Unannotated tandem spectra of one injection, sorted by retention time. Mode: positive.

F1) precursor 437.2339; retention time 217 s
strong (>30%): 437.236
medium (5-30%): 435.252 432.838 251.086 239.099 227.104 197.120 184.011 155.112
weak (<5%): 172.015

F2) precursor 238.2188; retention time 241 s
strong (>30%): 223.990 221.992 143.073
medium (5-30%): 238.222 224.033 222.995 219.102 209.097 194.964 189.024 174.986 167.113 155.967 151.152 144.076 142.065 137.054 116.057 115.058 67.093

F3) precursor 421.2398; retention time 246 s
strong (>30%): 421.243 223.990 221.991
medium (5-30%): 293.224 242.021 241.017 239.021 227.098 224.996 223.097 222.993 218.160 182.188 143.074 123.047

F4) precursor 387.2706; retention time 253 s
strong (>30%): 205.131
medium (5-30%): 206.135 178.121
weak (<5%): 385.213 370.173 231.001 200.074 133.094

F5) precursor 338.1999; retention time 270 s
strong (>30%): 338.200 293.173 250.969
medium (5-30%): 335.188 320.060 249.146 223.099 181.111 177.091 171.104 148.125 125.062

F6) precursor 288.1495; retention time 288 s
strong (>30%): 259.124 245.109 171.091 130.067
medium (5-30%): 288.147 286.286 286.130 273.119 271.125 271.066 270.109 260.126 257.111 247.109 246.108 244.097 243.087 242.095 218.094 172.094 167.070 159.090 157.072 156.068 155.059 154.066 147.127 145.078 144.079 142.062 131.068

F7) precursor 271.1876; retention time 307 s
strong (>30%): 271.190
medium (5-30%): 269.247 269.167 269.078 252.195 251.222 251.198 221.081 209.153 209.086 179.106 148.987 148.043 138.073 112.991

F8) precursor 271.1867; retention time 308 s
strong (>30%): 271.189
medium (5-30%): 269.176 269.082 262.141 233.084 228.037 203.969 200.973 189.051 181.126 181.100 171.014 147.039 133.005 128.144 123.077
weak (<5%): 154.994

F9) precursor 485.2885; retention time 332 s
strong (>30%): 474.257 470.294 467.415 467.320 466.425 466.369 466.316 461.050 458.236 451.307 448.300 431.291 430.292 412.278 353.733 347.106 338.259 337.251 319.242 316.156 294.074 261.108 233.078 209.135
medium (5-30%): 183.130

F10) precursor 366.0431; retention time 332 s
strong (>30%): 366.043 364.043
medium (5-30%): 351.017 349.022 339.028 337.027 285.123 284.118 283.108 270.102 258.109 257.107 256.102 251.001 248.989 223.987 209.975 207.978 170.081 169.078 144.080 130.068
weak (<5%): 351.108 350.024 338.034 332.995 282.113 279.092 271.152 246.986 243.092 221.991 220.970 145.091 145.074 143.070

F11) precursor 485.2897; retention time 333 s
strong (>30%): 485.297 483.219 482.249 476.274 470.279 467.313 466.320 448.308 431.288 430.296 413.271 412.281 393.116 386.347 383.035 349.177 337.252 337.112 303.155 298.190 295.178 277.172 261.114 211.149 209.119 173.079 151.105
medium (5-30%): 375.096 229.131

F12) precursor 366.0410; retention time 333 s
strong (>30%): 366.042 364.044
medium (5-30%): 285.122 284.119 283.111 282.104 257.107 249.996 248.984 223.989 209.975 169.075 145.083 144.081 143.072 130.065
weak (<5%): 352.030 351.025 349.020 337.032 325.026 303.130 287.197 286.131 271.120 270.105 270.046 268.103 256.098 251.049 251.001 222.969 181.044 175.146 124.916 117.076

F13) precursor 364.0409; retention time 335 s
strong (>30%): 364.043 283.111
medium (5-30%): 362.030 349.018 285.123 284.118 282.101 257.105 249.987 248.989 246.987 221.991 169.076 168.067 144.081 130.066
weak (<5%): 356.210 352.071 351.053 347.030 338.033 270.103 269.101 268.101 256.105 249.087 233.210 233.187 223.988 209.969 207.977 157.076 155.062 147.119 143.070 131.076

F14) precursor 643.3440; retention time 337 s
strong (>30%): 333.168
medium (5-30%): 641.368 520.752 485.798 485.292 412.282 337.113 335.181 334.171 333.271 330.163 316.174 311.179 289.178 277.104 247.099 187.153 149.059
weak (<5%): 466.324 445.964 354.207 349.184 337.232 332.151

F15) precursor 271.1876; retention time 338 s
strong (>30%): 271.188
medium (5-30%): 262.143 253.136
weak (<5%): 269.172 264.128 255.106 254.213 253.201 249.135 244.132 239.178 237.156 235.136 229.142 199.829 191.008 190.089 183.110 175.104 172.079 163.115 161.136 147.115 145.105 133.105 121.106 114.099 107.087 105.092

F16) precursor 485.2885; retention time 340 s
strong (>30%): 485.293 467.315 466.314 448.302 430.295 412.281 337.250
medium (5-30%): 483.254 476.066 470.288 468.322 449.304 431.301 429.122 414.265 413.272 338.254 319.242 307.220 302.176 281.052 279.205 254.187 239.173 237.169 227.177 227.145 223.147 211.150 209.132 199.152 187.108 173.080 159.117 159.086 158.082

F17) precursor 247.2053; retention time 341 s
strong (>30%): 247.206
medium (5-30%): 245.223 245.074 232.180 205.032 173.152 171.118 165.127 164.119 159.103 150.102 148.084 145.006 142.076 137.095 136.086 135.084 121.066 115.113 109.072
weak (<5%): 245.114

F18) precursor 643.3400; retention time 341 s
strong (>30%): 333.168
medium (5-30%): 521.320 503.560 475.932 350.364 337.106 335.182 334.167 331.139 312.187
weak (<5%): 332.143 331.186 177.105

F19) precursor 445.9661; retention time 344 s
strong (>30%): 443.955 416.944 335.022 251.001 249.001 237.004 222.988 209.973 207.975 170.084 167.070 107.047
medium (5-30%): 430.948 418.938 417.955 414.944 402.927 400.929 348.025 347.019 338.022 337.019 336.022 256.099 251.999 250.002 238.999 224.988 223.986 223.097 205.124 171.085 169.078 158.086 149.060 143.073

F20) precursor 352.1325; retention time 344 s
strong (>30%): 352.135 147.082
medium (5-30%): 340.378 335.129 334.126 329.115 325.120 314.088 313.085 311.109 298.094 297.105 293.099 290.081 280.143 279.089 277.071 273.056 269.095 267.102 261.086 255.042 251.095 247.089 245.115 235.097 235.053 233.071 219.022 189.099 189.057 164.116 163.111 148.087 125.067 107.048

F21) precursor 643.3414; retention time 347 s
strong (>30%): 333.167
medium (5-30%): 337.103 335.180 334.171
weak (<5%): 446.200 419.223 391.173 381.290 351.183 349.152 339.026 336.353 332.197 331.147 317.178 311.193 279.084 245.057 237.114

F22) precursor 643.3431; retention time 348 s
strong (>30%): 333.168
medium (5-30%): 643.346 338.111 337.106 335.178 334.173 149.063
weak (<5%): 446.969 439.178 409.079 335.122 330.173 327.161 317.168 299.104

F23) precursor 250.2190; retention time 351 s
strong (>30%): 248.206 233.190 149.098 137.095 136.089
medium (5-30%): 233.151 233.115 231.186 217.088 205.159 195.102 193.164 187.078 179.071 177.130 171.084 165.125 162.094 149.123 141.019

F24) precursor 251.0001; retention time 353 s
strong (>30%): 249.222
medium (5-30%): 249.007 221.128 218.099 209.158 163.109 159.120 149.096 136.088
weak (<5%): 249.147 236.165 235.171 234.095 233.110 226.993 219.171 216.070 215.063 205.083 205.019 193.152 189.098 187.114 177.129 170.082 165.129 160.082 144.054 143.091 137.092 133.097 125.098 107.077

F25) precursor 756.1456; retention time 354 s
strong (>30%): 447.968 445.968 443.969 416.943 251.001 249.004
medium (5-30%): 446.971 444.975 430.942 428.944 418.938 417.947 415.950 414.944 404.925 403.926 402.927 400.929 338.023 336.025 252.005 250.007 238.999 237.001 224.986 222.990 209.974 207.981
weak (<5%): 448.972 426.946 337.026 223.987 170.083 169.080 159.083 143.071

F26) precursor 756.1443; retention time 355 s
strong (>30%): 447.967 445.969 443.971 416.941 251.000 249.003
medium (5-30%): 448.969 446.971 444.971 429.948 428.942 426.945 418.945 417.943 415.948 414.946 404.926 403.932 402.927 400.925 338.024 336.025 250.006 239.002 237.002 224.986 222.987 209.974 208.980 207.977 170.087
weak (<5%): 430.940 349.016 252.002 210.978 169.078

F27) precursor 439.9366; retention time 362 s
strong (>30%): 439.942 364.027 363.038 362.027 361.022 360.012 348.015 334.008 257.108 256.097 248.998 246.989 245.077 232.969 221.991 207.974 168.068 143.073
medium (5-30%): 432.440 426.941 421.457 336.016 330.173 323.140 312.165 298.093 284.120 265.134 247.989 245.122 223.988 222.971 221.078 209.971 209.114 142.050

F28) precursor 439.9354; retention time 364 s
strong (>30%): 439.938 364.030 363.026 362.022 361.018 360.008 334.010 221.993 207.977
medium (5-30%): 438.207 427.930 397.190 379.153 369.169 348.015 337.022 311.220 308.055 305.168 284.111 282.104 256.099 248.991 247.131 246.988 235.161 232.977 223.990 222.037 220.971 143.072 129.062

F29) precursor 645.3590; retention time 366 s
strong (>30%): 337.104 335.184 333.168
medium (5-30%): 338.105 337.196 336.189 334.169
weak (<5%): 631.331 437.192 420.065 411.208 389.159 368.151 357.158 355.149 353.167 339.120 338.198 337.241 333.224 332.189 331.090 328.078 317.185 313.200 311.185 299.107 295.191 277.103 239.130 221.116 109.016

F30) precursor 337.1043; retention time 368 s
strong (>30%): 337.107 335.183
medium (5-30%): 335.296 317.176
weak (<5%): 331.130 319.143 295.183 290.228 275.111 259.167 251.124 219.100 205.078 191.129 173.031

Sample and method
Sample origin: Tunicata
Acquired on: Bruker Maxis qTOF
Preparation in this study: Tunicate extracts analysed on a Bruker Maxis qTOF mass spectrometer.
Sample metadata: method: Bruker Maxis qTOF; setting: South Africa marine collection; material: tunicate extract
Title: South African Tunicate Collection
